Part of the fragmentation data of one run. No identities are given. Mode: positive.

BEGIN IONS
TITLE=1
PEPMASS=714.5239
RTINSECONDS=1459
534.484 100
696.535 65
516.477 59
262.250 46
697.549 37
535.488 32
518.511 22
517.488 16
263.253 11
263.292 8
534.648 8
698.531 8
504.468 8
272.271 6
280.263 6
698.650 5
245.216 5
250.246 5
442.320 5
504.532 5
398.252 5
519.493 5
312.279 4
536.474 4
END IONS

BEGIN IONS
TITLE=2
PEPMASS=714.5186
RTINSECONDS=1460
534.482 100
696.537 71
516.467 53
535.489 44
262.251 41
697.543 35
517.478 30
698.533 15
504.469 13
250.252 11
518.516 9
233.219 9
519.488 8
505.487 8
280.262 7
272.255 6
506.532 6
317.249 6
150.132 5
697.698 5
127.035 5
245.224 5
536.474 5
163.149 5
END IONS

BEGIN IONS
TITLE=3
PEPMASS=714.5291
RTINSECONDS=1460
534.480 100
696.538 79
516.475 72
262.253 49
697.539 43
535.482 35
517.476 33
504.463 27
263.255 13
519.469 11
536.491 10
273.257 9
272.271 9
518.488 9
536.553 8
698.528 7
280.260 7
712.540 6
621.672 6
505.499 5
694.537 5
END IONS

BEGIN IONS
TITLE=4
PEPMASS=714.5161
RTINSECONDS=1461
534.482 100
696.541 48
516.473 42
697.534 32
262.252 32
535.487 31
517.482 17
697.622 17
518.496 12
504.470 10
280.277 9
263.248 6
536.487 6
505.497 5
241.195 5
582.776 5
END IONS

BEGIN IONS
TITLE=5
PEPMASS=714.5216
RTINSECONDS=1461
534.482 100
696.536 99
516.474 66
535.480 55
517.471 44
262.250 43
697.541 34
504.452 15
518.489 12
536.481 11
504.513 9
263.246 9
518.552 8
233.224 7
280.259 7
505.495 7
442.302 7
245.262 6
133.097 5
536.538 5
END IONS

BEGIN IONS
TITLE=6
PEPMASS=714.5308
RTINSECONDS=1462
534.482 100
516.472 73
696.544 70
535.485 39
262.251 38
697.539 37
517.485 27
518.479 12
504.478 12
280.252 10
698.559 9
519.487 9
696.747 9
233.224 8
536.503 7
263.257 7
505.480 7
272.269 6
519.551 6
251.283 6
534.660 5
END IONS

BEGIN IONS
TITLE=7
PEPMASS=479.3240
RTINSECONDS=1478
231.193 100
261.237 86
END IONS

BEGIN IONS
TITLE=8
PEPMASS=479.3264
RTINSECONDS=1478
285.238 100
477.313 68
END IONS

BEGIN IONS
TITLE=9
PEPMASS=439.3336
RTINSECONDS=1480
203.178 100
204.181 16
147.113 13
219.171 6
161.131 5
133.097 4
END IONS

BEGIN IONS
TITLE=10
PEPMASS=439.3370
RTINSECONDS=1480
203.178 100
204.185 17
147.118 13
336.256 6
91.049 5
122.855 5
95.082 5
161.134 5
227.167 5
END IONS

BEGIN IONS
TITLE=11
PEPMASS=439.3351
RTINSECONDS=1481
203.179 100
133.096 11
161.127 10
204.182 9
147.118 9
123.127 5
163.152 5
160.116 4
231.187 4
END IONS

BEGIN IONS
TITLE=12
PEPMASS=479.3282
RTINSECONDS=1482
277.251 100
END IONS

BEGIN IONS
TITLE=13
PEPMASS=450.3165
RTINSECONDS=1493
432.335 100
296.201 78
133.096 41
95.087 41
434.325 40
433.325 38
377.231 33
97.067 32
433.389 32
END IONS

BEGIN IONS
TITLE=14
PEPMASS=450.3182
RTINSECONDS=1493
432.328 100
433.320 89
432.436 33
189.154 32
161.132 27
300.178 27
193.150 25
END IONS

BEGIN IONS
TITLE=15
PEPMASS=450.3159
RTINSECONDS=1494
432.320 100
433.358 41
432.391 37
433.313 36
111.115 30
END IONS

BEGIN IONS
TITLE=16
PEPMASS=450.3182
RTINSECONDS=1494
432.319 100
433.316 34
298.225 28
201.945 21
423.914 21
434.359 21
175.141 21
244.172 21
END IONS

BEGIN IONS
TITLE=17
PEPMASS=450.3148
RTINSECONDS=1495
432.317 100
432.367 69
433.320 56
284.209 28
244.173 25
207.171 24
438.166 23
161.133 23
END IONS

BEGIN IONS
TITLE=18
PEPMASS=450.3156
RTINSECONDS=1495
432.328 100
433.357 61
432.435 43
189.161 33
70.069 32
161.112 22
296.219 21
217.166 21
END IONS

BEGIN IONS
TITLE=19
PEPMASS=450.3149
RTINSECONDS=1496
432.324 100
433.326 65
189.159 63
145.099 49
161.131 44
244.170 37
133.092 32
END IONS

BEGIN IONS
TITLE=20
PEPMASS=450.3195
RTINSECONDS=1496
432.320 100
433.320 28
244.162 28
189.157 19
259.172 14
353.229 13
END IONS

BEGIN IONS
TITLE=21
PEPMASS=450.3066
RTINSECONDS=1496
432.345 100
433.335 60
189.169 27
435.380 26
298.211 23
END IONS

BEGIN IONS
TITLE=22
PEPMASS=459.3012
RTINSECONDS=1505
197.092 100
241.155 82
240.148 39
242.164 24
198.091 10
197.165 10
215.106 9
259.167 8
198.176 6
95.079 6
353.247 5
441.294 5
END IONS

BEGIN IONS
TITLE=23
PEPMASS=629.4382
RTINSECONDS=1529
613.455 100
END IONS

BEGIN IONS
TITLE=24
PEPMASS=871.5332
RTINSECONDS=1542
594.246 100
593.270 82
END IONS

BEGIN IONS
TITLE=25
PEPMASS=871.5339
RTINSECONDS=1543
593.253 100
594.347 71
END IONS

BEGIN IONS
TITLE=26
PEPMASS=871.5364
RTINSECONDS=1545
593.281 100
593.377 54
END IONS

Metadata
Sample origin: Eremophila calcicola
Mass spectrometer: micrOTOF-Q II
Preparation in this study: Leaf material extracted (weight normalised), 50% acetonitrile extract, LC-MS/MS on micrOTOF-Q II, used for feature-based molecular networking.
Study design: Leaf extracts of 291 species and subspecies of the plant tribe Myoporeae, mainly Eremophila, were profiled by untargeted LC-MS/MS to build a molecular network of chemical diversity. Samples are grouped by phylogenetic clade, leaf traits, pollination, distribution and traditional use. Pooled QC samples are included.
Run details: material: leaf extract; phylogenetic clade: h14; setting: eremean
Data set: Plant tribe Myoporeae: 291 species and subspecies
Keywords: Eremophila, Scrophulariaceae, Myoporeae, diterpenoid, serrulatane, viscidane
